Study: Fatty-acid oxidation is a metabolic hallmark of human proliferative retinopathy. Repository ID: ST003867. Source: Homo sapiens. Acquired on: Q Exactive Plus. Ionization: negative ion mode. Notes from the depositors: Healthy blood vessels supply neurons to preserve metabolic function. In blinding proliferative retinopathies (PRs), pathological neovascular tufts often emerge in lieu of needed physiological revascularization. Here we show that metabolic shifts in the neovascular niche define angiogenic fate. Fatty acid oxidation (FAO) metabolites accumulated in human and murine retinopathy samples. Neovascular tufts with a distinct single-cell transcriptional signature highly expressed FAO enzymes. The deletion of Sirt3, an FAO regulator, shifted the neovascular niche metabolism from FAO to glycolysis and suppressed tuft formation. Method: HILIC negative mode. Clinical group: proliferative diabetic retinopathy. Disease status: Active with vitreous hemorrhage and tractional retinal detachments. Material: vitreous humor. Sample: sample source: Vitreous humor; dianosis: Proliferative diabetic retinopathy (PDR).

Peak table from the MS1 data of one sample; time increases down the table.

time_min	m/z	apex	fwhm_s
3.94	219.107	1.0e6	5
3.94	384.719	6.3e5	5
3.94	147.987	4.3e5	7
3.94	206.939	4.3e5	3
3.94	500.636	3.8e5	4
3.94	133.051	3.4e5	3
3.94	88.040	3.4e5	5
3.94	560.592	3.3e5	3
3.94	256.077	3.0e5	3
3.94	562.590	2.4e5	2
3.94	274.052	1.8e5	3
3.94	316.956	1.5e5	3
3.95	444.674	6.5e5	4
3.95	204.942	5.3e5	4
3.95	255.822	3.9e5	2
3.95	504.630	3.8e5	3
3.95	92.925	3.1e5	2
3.95	203.020	2.9e5	3
3.95	382.722	2.5e5	3
3.95	303.072	1.5e5	2
3.95	163.025	1.5e5	3
3.95	324.763	6.6e5	5
3.95	502.632	5.9e5	5
3.95	564.587	2.1e5	1
3.96	326.760	1.2e6	5
3.96	442.677	5.6e5	3
3.96	330.754	5.3e5	4
3.96	222.950	5.0e5	3
3.96	202.072	1.6e5	3
3.96	386.716	6.3e5	4
3.96	71.014	4.7e5	6
3.96	328.757	1.0e6	6
3.96	178.051	4.6e5	5
3.96	258.997	2.8e5	5
3.96	388.713	2.8e5	6
3.96	212.928	2.6e5	2
3.96	506.627	2.0e5	4
3.96	251.035	2.0e5	3
3.97	87.009	1.3e6	7
3.97	446.671	3.9e5	5
3.97	250.042	2.8e5	3
3.97	130.996	1.9e5	2
3.97	272.795	1.1e6	9
3.97	558.596	1.8e5	3
3.98	315.002	2.1e5	4
3.98	184.968	1.9e5	2
3.98	666.980	2.8e5	2
3.98	117.056	2.6e5	4
3.99	214.836	3.6e5	14
3.99	85.361	2.2e5	2
3.99	337.096	3.3e5	2
3.99	125.001	3.1e5	1
3.99	212.839	1.4e6	14
3.99	270.975	5.5e5	5
3.99	129.019	5.2e5	6
3.99	265.842	1.9e5	2
3.99	261.848	1.9e5	4
3.99	212.002	1.7e5	5
4.00	309.082	2.1e5	2
4.00	75.834	1.5e5	1
4.00	146.046	1.6e6	5
4.00	415.074	5.0e5	3
4.00	240.984	4.7e5	4
4.00	311.893	2.1e5	1
4.00	173.057	1.8e5	4
4.01	119.035	1.4e6	10
4.01	376.967	9.7e5	5
4.01	82.030	5.5e5	4
4.01	195.033	4.4e5	5
4.01	209.081	2.6e5	6
4.01	236.572	2.3e5	2
4.01	177.023	2.2e5	3
4.01	75.068	1.4e5	1
4.01	149.991	3.2e5	3
4.01	206.935	2.5e5	2
4.01	190.072	1.9e5	2
4.01	83.657	1.6e5	4
4.02	143.035	2.5e5	1
4.02	286.935	7.7e5	4
4.02	318.962	6.7e5	4
4.02	305.945	6.6e5	4
4.02	227.968	5.9e5	4
4.02	228.965	4.4e5	4
4.02	306.943	4.2e5	4
4.02	115.021	2.7e5	3
4.02	429.090	2.5e5	1
4.02	144.870	2.4e5	8
4.02	263.845	2.1e5	9
4.02	322.957	2.1e5	2
4.02	248.979	1.7e5	5
4.02	328.923	1.5e5	3
4.02	358.957	1.4e5	2
4.02	470.904	1.4e5	4
4.03	341.001	1.4e6	3
4.03	280.979	8.6e5	4
4.03	292.892	8.2e5	5
4.03	310.902	6.7e5	5
4.03	366.910	2.6e5	4
4.03	130.981	2.1e5	2
4.03	418.978	2.1e5	1
4.03	293.891	1.9e5	2
4.03	163.007	1.8e5	2
4.03	206.977	1.6e5	3
4.03	312.899	1.4e5	3
4.03	421.030	1.3e5	3
4.03	216.088	2.4e5	4
4.03	400.934	1.6e5	3
4.03	269.979	1.4e5	4
4.03	140.976	1.0e6	2
4.03	87.210	2.8e5	3
4.03	99.227	2.6e5	3
4.03	90.896	2.6e5	4
4.03	387.442	1.3e5	1
4.04	207.884	2.3e5	8
4.04	359.942	1.6e5	2
4.04	366.895	1.4e5	2
4.04	70.946	9.1e5	8
4.04	89.970	6.9e5	6
4.04	187.073	6.1e5	6
4.04	365.912	5.0e5	4
4.04	87.009	2.6e5	11
4.04	258.890	2.3e5	7
4.04	274.792	2.1e5	2
4.04	74.940	2.1e5	4
4.04	424.880	1.5e5	2
4.04	358.462	1.5e5	2
4.05	72.943	8.7e5	8
4.05	193.979	6.6e5	6
4.05	149.046	5.0e5	6
4.05	378.929	1.9e5	4
4.05	256.893	1.5e5	3
4.05	140.976	1.4e6	4
4.05	103.040	9.9e5	3
4.05	87.973	9.2e5	6
4.05	195.976	8.6e5	6
4.05	198.935	5.5e5	6
4.05	128.905	4.2e5	6
4.05	125.946	4.1e5	6
4.05	253.935	2.5e5	6
4.05	73.029	2.2e5	8
4.05	370.869	1.9e5	3
4.05	108.920	1.8e5	3
4.05	147.928	1.8e5	3
4.05	361.938	1.7e5	3
4.05	145.931	1.5e5	4
4.05	303.980	1.5e5	1
4.06	142.973	1.5e6	6
4.06	200.932	7.3e5	7
4.06	197.973	4.7e5	6
4.06	130.902	4.1e5	7
4.06	125.024	4.1e5	6
4.06	202.929	3.7e5	6
4.06	203.890	3.4e5	8
4.06	300.040	3.1e5	8
4.06	90.993	2.1e5	4
4.06	106.923	1.8e5	3
4.06	132.996	1.4e5	2
4.06	316.849	1.3e5	4
4.06	130.889	6.0e5	9
4.06	123.949	4.6e5	6
4.06	156.878	2.9e5	6
4.06	313.891	1.7e5	5
4.07	205.887	4.9e5	8
4.07	144.970	4.4e5	6
4.07	145.062	2.6e5	14
4.07	133.051	2.1e5	5
4.07	360.940	1.6e5	5
4.07	251.938	1.4e5	5
4.07	308.935	2.4e5	4
4.07	306.938	2.0e5	4
4.07	260.887	1.6e5	6
4.07	127.943	1.5e5	4
4.07	255.932	1.5e5	4
4.07	333.440	1.4e5	3
4.08	234.921	3.7e5	8
4.08	246.940	3.3e5	6
4.08	152.996	2.4e5	5
4.08	212.064	1.5e5	2
4.08	472.255	1.5e5	9
4.08	212.085	1.3e5	2
4.08	268.901	4.7e5	6
4.08	292.946	2.4e5	5
4.08	155.947	2.1e5	6
4.09	103.040	1.1e6	3
4.09	186.974	1.0e6	6
4.09	270.898	2.1e5	6
4.10	214.969	6.7e5	6
4.10	127.001	4.2e5	2
4.10	467.946	1.5e5	3
4.10	217.083	7.9e5	7
4.10	190.924	6.7e5	5
4.10	233.924	5.0e5	8
4.10	252.942	4.5e5	5
4.10	74.025	3.3e5	6
4.10	141.011	2.3e5	4
4.10	168.963	1.8e5	5
4.10	174.955	4.4e5	8
4.10	310.912	1.8e5	4
4.11	258.921	4.1e5	6
4.11	312.908	3.4e5	7
4.11	276.932	2.3e5	4
4.11	250.945	9.4e5	5
4.11	173.958	6.1e5	7
4.11	116.035	4.3e5	6
4.11	89.022	2.3e5	6
4.11	314.906	1.6e5	4
4.12	192.921	2.5e5	5
4.13	130.889	8.6e5	6
4.13	129.056	4.9e5	7
4.13	141.011	4.3e5	3
4.13	330.919	3.7e5	6
4.13	444.242	3.2e5	12
4.13	142.051	2.2e5	1
4.13	560.593	1.7e5	7
4.13	164.072	1.6e5	3
4.13	128.892	7.9e5	10
4.13	325.019	5.5e5	8
4.13	198.954	2.7e5	7
4.13	146.867	2.0e5	9
4.13	117.056	1.8e5	7
4.14	292.140	1.9e5	4
4.14	263.054	1.1e6	9
4.14	470.257	3.4e5	7
4.14	132.886	3.3e5	10
4.14	212.936	1.8e5	3
4.14	382.722	1.5e5	5
4.14	214.079	1.3e5	2
4.15	129.019	8.2e5	2
4.15	141.010	7.4e5	6
4.15	212.064	2.6e5	4
4.15	127.001	1.5e6	3
4.15	212.928	5.1e5	6
4.15	224.947	3.5e5	6
4.15	80.965	2.5e5	4
4.15	290.906	1.3e5	2
4.16	288.909	1.2e6	6
4.16	222.950	7.4e5	3
4.16	287.911	4.8e5	2
4.16	130.957	2.5e5	5
4.16	251.035	2.5e5	5
4.16	364.889	2.1e5	1
4.16	300.928	1.9e5	1
4.16	98.025	1.6e5	5
4.16	289.909	1.5e5	1
4.16	562.590	1.4e5	3
4.16	118.051	1.4e5	2
4.16	250.037	2.6e5	2
4.16	504.630	2.4e5	4
4.16	500.636	2.0e5	4
4.17	96.970	4.6e5	3
4.17	100.497	1.8e5	6
4.17	251.042	1.5e5	2
4.17	216.099	7.2e5	4
4.17	217.030	6.0e5	7
4.17	142.051	5.9e5	3
4.17	210.974	4.5e5	4
4.17	274.052	2.9e5	4
4.17	249.045	2.7e5	7
4.17	130.996	2.4e5	3
4.17	513.299	2.4e5	9
4.17	71.014	2.3e5	3
4.17	147.049	2.0e5	8
4.17	216.036	1.6e5	2
4.17	345.089	1.6e5	3
4.17	243.018	1.3e5	2
4.17	173.057	1.2e6	2
4.17	101.024	7.1e5	3
4.17	160.062	6.8e5	3
4.17	267.110	5.8e5	4
4.17	176.056	4.4e5	3
4.17	292.846	3.5e5	3
4.17	234.887	2.7e5	3
4.17	294.843	2.1e5	2
4.17	174.041	1.8e5	2
4.17	224.989	1.7e5	1
4.17	192.959	1.6e5	6
4.17	515.297	1.5e5	2
4.18	179.056	1.4e6	3
4.18	173.009	1.2e6	5
4.18	145.014	1.0e6	3
4.18	162.839	1.0e6	13
4.18	160.842	1.0e6	13
4.18	197.808	9.9e5	4
4.18	195.811	8.4e5	3
4.18	248.040	5.9e5	6
4.18	136.892	5.9e5	3
4.18	199.805	5.1e5	3
4.18	115.040	4.9e5	5
4.18	164.836	3.4e5	12
4.18	116.072	3.3e5	49
4.18	85.029	3.2e5	3
4.18	163.061	2.7e5	2
4.18	135.895	2.2e5	2
4.18	155.046	1.7e5	2
4.18	167.837	1.6e5	1
4.18	211.028	1.6e5	2
4.18	89.028	1.6e5	2
4.18	278.125	1.5e5	2
4.18	398.894	1.3e5	3
4.18	117.976	3.7e5	5
4.18	316.890	3.6e5	3
4.18	290.848	2.7e5	3
4.18	130.087	2.4e5	7
4.18	175.025	1.7e5	3
4.18	88.040	1.5e5	8
4.19	338.938	5.1e5	3
4.19	258.931	3.6e5	3
4.19	98.967	1.9e5	2
4.19	396.896	1.6e5	2
4.19	198.976	1.1e6	5
4.19	288.909	8.6e5	1
4.19	174.931	3.3e5	4
4.19	314.893	3.2e5	3
4.19	340.935	3.1e5	3
4.19	232.890	2.6e5	3
4.19	420.941	1.7e5	3
4.19	250.835	1.6e5	2
4.19	341.031	1.5e5	1
4.19	249.977	1.4e5	3
4.19	147.030	1.4e5	3
4.19	86.000	1.3e5	3
4.19	422.938	1.3e5	2
4.20	154.947	1.3e6	1
4.20	113.022	8.7e5	2
4.20	173.958	6.9e5	1
4.20	174.955	5.3e5	1
4.20	256.934	4.6e5	3
4.20	339.034	3.8e5	9
4.20	246.940	3.3e5	1
4.20	200.973	3.3e5	5
4.20	187.973	2.7e5	1
4.20	130.051	1.9e5	2
4.20	192.023	1.9e5	3
4.20	285.047	4.7e5	1
4.20	197.032	3.8e5	2
4.20	253.021	3.1e5	2
4.20	168.963	2.8e5	1
4.20	176.928	2.3e5	4
4.20	156.965	1.4e5	5
4.21	280.979	1.2e6	4
4.21	301.096	4.2e5	2
4.21	315.112	1.9e5	1
4.21	148.980	1.3e5	3
4.21	141.011	1.4e6	4
4.21	541.338	2.8e5	2
4.21	296.927	1.4e5	2
4.21	238.968	1.4e5	4
4.21	476.289	1.3e5	1
4.21	502.302	1.3e5	1
4.21	487.284	1.3e6	3
4.21	362.982	9.1e5	4
4.21	517.294	4.8e5	3
4.21	212.065	3.3e5	9
4.21	526.988	2.1e5	4
4.21	201.038	1.9e5	2
4.21	529.294	1.9e5	5
4.21	503.297	1.9e5	3
4.21	275.072	1.7e5	2
4.21	460.237	1.7e5	2
4.21	325.213	1.5e5	2
4.21	543.310	1.4e5	2
4.21	178.051	1.4e5	3
4.21	531.310	1.4e5	2
4.22	309.218	2.6e5	3
4.22	143.032	1.9e5	2
4.22	220.065	1.7e5	1
4.22	446.982	1.4e5	4
4.22	477.282	1.4e5	2
4.22	461.268	8.3e5	4
4.22	501.299	4.4e5	3
4.22	444.985	4.1e5	4
4.22	320.971	3.0e5	4
4.22	141.071	2.6e5	19
4.22	402.975	2.3e5	2
4.22	419.210	2.1e5	2
4.22	114.056	1.7e5	9
4.22	484.273	1.4e5	2
4.22	474.252	1.4e5	3
4.22	553.338	1.3e5	1
4.22	104.954	1.3e5	3
4.23	503.279	6.0e5	3
4.23	418.226	1.7e5	2
4.23	475.284	3.8e5	3
4.23	102.957	3.1e5	6
4.23	489.263	1.7e5	3
4.24	100.934	3.5e5	38
4.24	519.292	1.5e5	3
4.24	141.029	2.7e5	7
4.24	637.358	1.3e5	1
4.24	142.023	3.3e5	8
4.25	171.028	1.6e6	10
4.25	729.361	1.5e5	6
4.26	224.023	9.5e5	24
4.26	137.036	1.6e5	7
4.26	388.030	6.7e5	13
4.26	633.038	3.6e5	8
4.26	359.031	2.6e5	11
4.26	515.299	1.9e5	9
4.26	441.035	1.5e5	3
4.26	283.029	1.5e5	2
